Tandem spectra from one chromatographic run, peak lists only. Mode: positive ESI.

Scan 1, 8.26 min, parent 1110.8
106.6 23
159.0 34
227.0 100
362.9 64
430.9 43
430.9 20
498.9 35
516.3 23
525.9 22
566.9 50
612.8 21
634.9 26
662.8 21
812.8 25
827.7 24
856.2 20
895.3 24
905.9 20

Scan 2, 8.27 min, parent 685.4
159.0 10
165.0 9
227.2 9
260.1 10
333.4 9
341.2 10
388.4 11
400.8 9
414.9 9
542.8 9
545.2 9
621.4 9
650.4 9
664.4 10
682.1 9
683.4 10
685.4 100
685.6 9

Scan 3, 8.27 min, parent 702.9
107.1 12
108.6 12
141.0 14
144.9 11
147.1 12
159.0 42
159.9 12
227.0 100
277.1 12
362.9 15
366.1 15
501.3 11
585.4 12
637.6 12
671.9 12
699.6 13
699.7 11
703.2 14

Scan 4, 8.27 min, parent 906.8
47.6 10
133.0 10
159.0 27
160.0 13
167.8 11
227.0 100
229.0 10
294.9 11
333.3 12
362.9 28
429.3 14
430.9 28
431.9 11
432.9 11
551.3 11
665.0 11
728.5 11
728.7 10

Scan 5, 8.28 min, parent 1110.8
62.2 31
123.1 26
159.0 29
227.0 100
362.9 44
363.4 21
412.9 23
430.9 83
447.3 28
498.9 24
545.1 22
594.2 27
605.3 22
628.1 23
632.4 28
645.3 22
722.7 25
727.2 24

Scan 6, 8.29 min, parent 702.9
61.8 8
91.0 16
103.3 8
159.0 100
159.0 8
227.0 64
228.0 8
230.9 12
235.2 9
252.1 8
314.9 8
362.9 10
397.8 8
447.3 9
589.7 8
673.4 9
677.8 8
702.5 9

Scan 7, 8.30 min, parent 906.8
73.8 18
131.6 15
159.0 34
160.0 15
174.9 19
187.0 16
227.0 100
227.0 21
294.9 27
323.1 17
325.1 15
362.9 65
363.9 29
430.9 45
498.9 17
499.9 15
522.8 18
842.6 16

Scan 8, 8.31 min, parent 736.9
134.0 71
159.0 100
189.1 57
205.1 55
227.0 65
228.0 96
316.0 47
434.8 53
442.8 49
467.2 49
484.3 61
490.8 60
543.8 51
681.7 48
689.6 49
693.4 53
735.0 52
737.0 48

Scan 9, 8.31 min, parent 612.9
129.0 41
135.0 38
148.1 41
159.7 35
181.1 40
230.9 55
255.2 42
261.2 38
271.0 65
273.0 38
278.2 37
285.0 39
310.1 41
547.5 38
579.9 38
610.4 34
612.7 47
612.9 100

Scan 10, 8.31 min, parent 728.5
52.5 17
65.9 15
83.8 15
185.0 15
252.9 16
252.9 14
320.9 16
324.1 14
456.8 14
465.9 15
469.3 14
526.5 15
616.5 14
672.8 17
678.7 19
685.4 100
686.5 42
707.2 19

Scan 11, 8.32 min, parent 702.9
93.0 11
159.0 56
168.1 11
205.1 11
212.4 12
221.2 11
226.9 12
227.0 100
241.9 12
243.0 14
385.3 12
475.8 12
581.7 13
638.8 14
643.5 11
672.9 11
700.0 12
702.9 12

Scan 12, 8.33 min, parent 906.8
91.0 16
107.4 14
132.2 16
159.0 30
197.2 15
198.7 18
227.0 100
288.9 15
294.9 32
306.9 15
362.9 51
366.9 19
429.3 17
430.9 33
434.9 16
498.9 15
554.9 14
838.7 15

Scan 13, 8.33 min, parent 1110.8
91.0 30
143.4 31
159.0 54
185.5 41
219.3 29
222.1 27
227.0 34
294.9 60
301.3 32
305.3 27
362.9 100
430.9 62
437.2 26
690.1 27
703.1 33
867.5 27
901.8 26
907.0 30

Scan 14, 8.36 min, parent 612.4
71.1 23
135.0 21
155.1 24
193.2 21
211.1 20
283.3 21
295.2 22
317.2 23
399.2 24
443.4 20
475.3 22
528.4 22
553.4 19
576.9 21
610.1 24
610.4 20
612.4 100
612.4 25

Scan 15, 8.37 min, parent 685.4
129.0 4
205.1 4
277.1 4
293.2 4
305.2 4
349.2 4
356.8 4
363.2 5
475.3 4
493.9 5
554.4 4
555.5 4
585.1 4
683.4 5
683.5 6
683.6 5
685.4 100
685.5 5

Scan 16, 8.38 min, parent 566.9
95.8 32
121.1 30
153.1 27
153.5 25
159.0 90
163.1 31
179.0 26
198.1 27
227.0 100
282.3 25
365.1 25
409.2 36
523.3 25
549.3 26
563.4 32
564.9 27
565.3 25
566.7 30

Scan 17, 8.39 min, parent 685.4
72.1 11
148.1 15
204.6 13
227.0 19
230.9 11
237.1 11
271.0 11
301.2 21
329.2 15
371.2 11
577.5 14
636.4 11
664.7 11
664.8 11
682.5 11
683.5 11
685.4 100
685.6 12

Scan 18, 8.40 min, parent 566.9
48.9 21
82.5 16
91.0 17
92.0 17
110.8 16
159.0 100
160.0 21
227.0 44
361.2 17
397.1 19
441.3 17
498.3 20
534.3 19
534.8 17
542.0 21
545.8 24
564.6 16
565.4 17

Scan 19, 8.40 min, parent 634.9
50.1 14
70.1 14
159.0 89
222.9 14
226.9 100
264.9 14
353.3 17
415.4 16
592.4 14
611.9 15
613.7 17
631.3 18
631.4 20
631.4 14
631.6 20
632.1 15
632.4 27
634.8 14

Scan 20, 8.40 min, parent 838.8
88.3 13
104.2 13
112.4 16
119.1 16
159.0 42
197.2 12
225.5 12
227.0 100
228.0 12
291.4 15
362.9 32
430.9 19
436.7 12
472.4 14
588.8 15
676.9 13
719.5 12
818.2 16

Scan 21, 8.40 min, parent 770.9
52.8 11
159.0 43
207.3 13
225.1 12
227.0 100
249.1 11
294.9 12
300.7 11
362.9 11
399.2 13
498.9 13
571.4 12
599.8 13
683.5 12
739.0 13
768.8 12
770.5 12
771.2 12

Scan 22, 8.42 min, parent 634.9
86.1 12
129.1 13
154.8 12
159.0 21
160.0 13
180.1 13
188.2 12
221.1 13
227.0 100
271.2 13
294.9 13
347.3 11
575.5 16
610.8 11
631.6 11
632.4 19
632.9 20
634.9 27

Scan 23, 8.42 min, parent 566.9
63.3 15
102.9 13
159.0 58
166.2 18
181.1 14
227.0 100
227.9 18
253.1 14
289.1 19
364.2 18
384.3 14
437.1 14
447.3 14
478.3 20
496.3 19
538.3 19
563.4 16
564.5 17

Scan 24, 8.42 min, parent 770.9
62.0 15
95.7 14
103.3 14
159.0 44
178.1 13
197.1 11
226.7 11
227.0 100
228.0 18
300.9 15
362.9 25
437.2 16
449.3 11
452.3 13
501.4 11
685.4 12
736.0 12
767.7 11

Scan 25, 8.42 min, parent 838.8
58.8 10
91.0 11
113.1 12
142.0 12
159.0 49
201.0 12
203.4 13
208.7 13
226.9 100
229.0 23
235.1 12
245.1 11
294.9 20
362.9 24
430.9 19
437.2 13
573.2 13
835.5 14

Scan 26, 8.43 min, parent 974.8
158.9 14
227.0 100
228.0 13
229.0 15
263.1 12
286.9 12
294.9 14
301.2 14
339.2 14
362.9 51
430.9 50
498.9 18
514.3 16
570.9 15
637.8 16
702.4 13
762.5 14
888.7 14

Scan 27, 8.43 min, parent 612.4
86.1 19
135.0 19
162.9 22
255.2 21
314.9 21
360.0 21
371.3 22
377.2 21
417.3 20
429.3 21
487.4 24
556.5 20
591.1 23
610.1 23
610.4 19
610.6 21
612.4 100
612.6 20

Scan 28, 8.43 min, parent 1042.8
144.9 14
159.0 45
162.4 15
227.0 100
227.9 14
297.0 17
300.9 14
313.2 19
362.9 43
363.0 17
373.2 14
383.2 14
401.2 15
430.9 32
498.9 14
566.9 27
675.8 14
728.8 16

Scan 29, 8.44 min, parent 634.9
48.5 19
77.4 17
95.1 18
96.7 18
159.0 54
159.0 29
159.2 16
162.9 19
227.0 100
228.0 17
285.6 16
462.3 16
463.1 16
568.4 16
600.9 17
604.8 16
628.6 22
632.9 33

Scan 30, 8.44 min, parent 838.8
91.0 10
122.4 10
134.0 10
155.0 10
159.0 33
175.1 9
227.0 100
228.0 14
297.0 9
302.2 9
362.9 32
372.2 14
410.9 9
430.9 29
566.9 9
739.7 9
780.7 10
838.6 10

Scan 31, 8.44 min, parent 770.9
47.0 15
109.0 14
158.9 14
159.0 72
179.1 14
227.0 100
228.0 15
294.9 17
362.9 28
435.2 14
442.3 14
591.5 15
694.6 14
729.4 15
767.6 15
768.6 14
768.7 14
770.6 14

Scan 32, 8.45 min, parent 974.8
75.8 14
142.4 15
159.0 33
174.9 13
192.8 14
203.5 14
227.0 100
228.0 15
230.9 14
309.1 13
362.9 44
430.9 46
498.9 21
499.0 16
581.2 17
638.9 14
698.4 14
740.7 15

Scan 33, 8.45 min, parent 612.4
163.1 33
203.0 41
255.2 29
286.1 29
383.8 31
414.4 29
415.3 30
477.4 33
487.4 42
502.8 30
505.3 35
543.5 34
553.3 29
576.4 32
589.0 29
597.4 31
612.3 40
612.4 100

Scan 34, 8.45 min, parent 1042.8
159.0 29
194.7 26
227.0 100
227.9 21
263.1 18
276.5 19
285.0 17
291.1 19
320.5 26
376.3 17
430.9 27
437.2 16
498.9 19
548.8 21
566.8 16
566.9 21
769.6 16
804.8 17

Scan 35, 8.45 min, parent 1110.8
108.0 29
159.0 34
182.9 30
183.6 38
226.2 32
227.0 100
255.0 29
329.2 31
362.9 41
364.9 31
373.3 32
430.9 68
431.9 32
449.3 29
591.8 29
637.6 35
685.5 30
888.0 31

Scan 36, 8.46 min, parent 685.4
108.1 9
137.1 8
153.1 10
223.4 9
301.2 8
326.8 8
347.2 9
415.3 8
443.2 9
471.2 8
483.4 8
664.8 8
669.2 8
683.4 10
685.4 100
685.5 11
685.5 10
685.6 13

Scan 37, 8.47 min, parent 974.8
138.1 13
159.0 38
183.0 15
227.0 100
228.0 14
278.0 14
362.9 21
430.9 23
431.9 17
432.9 15
439.1 13
482.2 15
498.9 31
566.9 14
618.9 14
736.7 13
769.5 16
974.7 13

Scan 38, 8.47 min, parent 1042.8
126.7 18
143.7 17
149.0 21
159.0 26
186.1 19
227.0 100
227.9 19
239.6 20
244.1 21
294.9 22
362.9 33
427.3 17
430.9 69
437.2 18
488.9 19
498.9 17
519.9 17
556.5 19

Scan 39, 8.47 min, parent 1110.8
153.5 28
154.1 25
159.0 48
165.1 26
218.7 29
227.0 100
362.9 35
386.1 25
427.2 25
430.9 30
459.2 26
525.0 26
566.9 34
577.4 36
609.0 28
663.4 26
685.6 28
841.8 37

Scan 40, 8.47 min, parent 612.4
52.2 40
103.0 38
138.2 45
203.1 38
233.6 47
273.1 52
298.9 38
301.2 38
313.1 38
388.3 39
393.1 44
427.3 40
573.3 42
576.3 51
605.0 44
605.3 44
609.9 47
612.4 100

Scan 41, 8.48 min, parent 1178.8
135.0 38
159.0 57
215.1 30
227.0 100
242.9 37
295.9 30
329.3 30
362.9 50
386.2 34
430.9 32
431.0 39
432.0 36
487.4 30
498.9 55
566.9 34
591.8 32
703.4 32
816.8 40

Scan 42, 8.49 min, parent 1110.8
91.8 20
96.6 20
135.1 24
182.9 30
227.0 100
249.1 27
259.1 25
271.3 23
299.5 21
301.9 21
362.9 35
430.9 37
431.0 23
431.9 23
702.9 29
707.6 19
839.2 24
870.9 20

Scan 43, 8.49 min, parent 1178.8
159.0 47
227.0 100
362.9 39
364.0 42
369.2 46
415.2 41
430.9 66
431.9 42
459.2 40
540.8 37
566.9 45
654.7 36
669.2 36
695.8 40
706.8 40
781.8 37
920.7 36
1030.3 37

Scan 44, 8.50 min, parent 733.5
68.7 24
125.6 27
174.9 27
175.0 23
179.1 33
227.0 100
240.9 25
347.3 26
434.9 29
459.9 23
498.9 29
639.4 27
670.7 26
703.4 24
714.7 24
731.5 25
733.5 73
733.6 31

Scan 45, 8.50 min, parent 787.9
55.8 21
100.8 19
138.4 19
153.1 19
159.0 27
183.1 18
184.9 18
226.9 100
227.4 21
261.1 18
332.9 19
503.4 18
672.5 18
758.8 18
770.8 22
784.9 18
786.0 18
787.5 26

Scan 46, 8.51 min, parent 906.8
91.0 15
139.3 15
158.0 16
159.0 43
168.8 16
227.0 100
228.0 23
229.0 33
231.1 15
243.9 15
281.1 18
283.3 21
362.9 73
430.9 27
522.8 15
526.4 15
755.6 16
904.1 16

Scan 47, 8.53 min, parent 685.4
69.5 12
133.0 12
139.1 10
249.1 11
273.1 11
275.1 9
370.9 11
371.3 10
417.8 9
484.8 9
513.4 11
533.4 10
670.0 12
680.1 14
682.8 12
685.4 100
685.5 17
685.8 11

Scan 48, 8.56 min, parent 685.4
137.1 10
140.9 11
159.0 16
162.9 9
230.9 9
307.4 10
380.3 9
527.3 9
598.6 9
604.5 10
650.4 9
651.9 11
662.8 9
671.4 9
683.6 17
685.4 100
685.6 11
685.6 17

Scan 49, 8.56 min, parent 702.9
91.0 18
128.2 10
153.1 10
159.0 37
181.1 13
227.0 100
228.0 11
233.1 11
362.9 15
371.2 10
430.9 16
525.2 12
659.4 10
662.1 12
670.4 10
688.6 13
699.7 15
703.1 13

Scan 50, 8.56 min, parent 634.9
87.5 20
130.5 22
159.0 95
227.0 100
229.0 20
233.1 24
241.1 21
298.9 21
421.3 22
496.8 21
558.5 21
598.4 22
616.9 23
632.4 41
632.5 31
632.9 45
632.9 29
634.8 28

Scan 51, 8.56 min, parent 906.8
54.8 11
120.3 13
124.0 12
159.0 24
186.3 12
227.0 100
228.0 13
229.1 12
362.9 39
369.2 12
399.2 13
429.2 12
430.9 21
569.5 11
679.9 13
692.9 13
767.0 12
821.7 13

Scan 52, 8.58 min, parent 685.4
174.0 12
226.9 18
291.1 10
344.2 11
367.2 10
445.3 10
477.3 11
497.3 10
560.8 11
565.7 11
601.5 12
608.1 11
663.4 12
664.6 11
682.5 30
683.4 14
685.4 100
685.5 20

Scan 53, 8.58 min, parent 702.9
50.2 10
159.0 36
172.1 8
221.2 8
227.0 100
227.0 9
228.0 9
251.1 8
294.9 10
311.9 8
362.9 14
459.4 9
569.5 12
635.5 9
649.8 8
659.3 10
699.7 9
700.6 9

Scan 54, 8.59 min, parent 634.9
72.7 14
109.1 15
159.0 63
160.0 14
172.1 14
182.1 17
226.0 13
227.0 100
294.9 16
295.2 15
298.9 13
362.9 15
571.5 14
574.9 15
609.1 14
609.7 15
632.4 23
632.9 36

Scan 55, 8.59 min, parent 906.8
110.3 10
159.0 12
161.0 9
172.8 9
227.0 100
227.0 10
247.1 8
271.0 8
294.9 9
329.2 9
362.9 10
385.3 8
430.9 23
430.9 17
453.2 9
498.9 12
519.8 10
802.8 10

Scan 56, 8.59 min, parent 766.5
75.9 20
159.0 100
192.1 20
220.2 18
227.0 83
352.9 21
385.2 20
390.9 18
555.5 16
590.5 44
590.6 19
591.5 17
632.5 20
695.5 18
731.5 17
745.2 16
746.5 21
766.5 84

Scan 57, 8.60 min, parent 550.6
144.1 32
190.2 22
237.1 23
296.3 27
305.2 24
330.9 22
365.2 27
389.2 21
421.2 22
490.3 25
514.3 33
518.3 23
526.3 23
547.5 23
548.7 21
550.4 29
550.4 21
550.6 100

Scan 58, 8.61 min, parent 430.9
53.0 18
82.3 16
91.0 16
105.2 25
158.9 18
159.0 100
163.2 23
177.0 21
182.9 18
227.0 43
243.1 16
259.1 15
307.1 17
311.3 26
428.3 16
428.4 22
429.3 19
431.3 18

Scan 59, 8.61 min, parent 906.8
45.2 17
159.0 37
197.0 17
227.0 100
228.0 18
250.1 17
293.2 15
313.0 17
362.9 42
363.1 14
383.2 16
430.9 25
437.2 15
451.0 16
634.9 15
653.5 16
667.5 15
906.6 26

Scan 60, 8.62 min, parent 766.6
159.0 21
180.9 12
186.1 13
227.0 100
294.9 12
341.2 12
344.9 13
362.9 18
388.2 13
404.3 12
409.3 12
428.7 14
590.5 63
591.5 26
764.5 12
765.0 18
766.5 64
766.7 16

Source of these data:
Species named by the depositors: Actinomyces
Acquired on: maXis
Study: ICBG Stuffs Upload
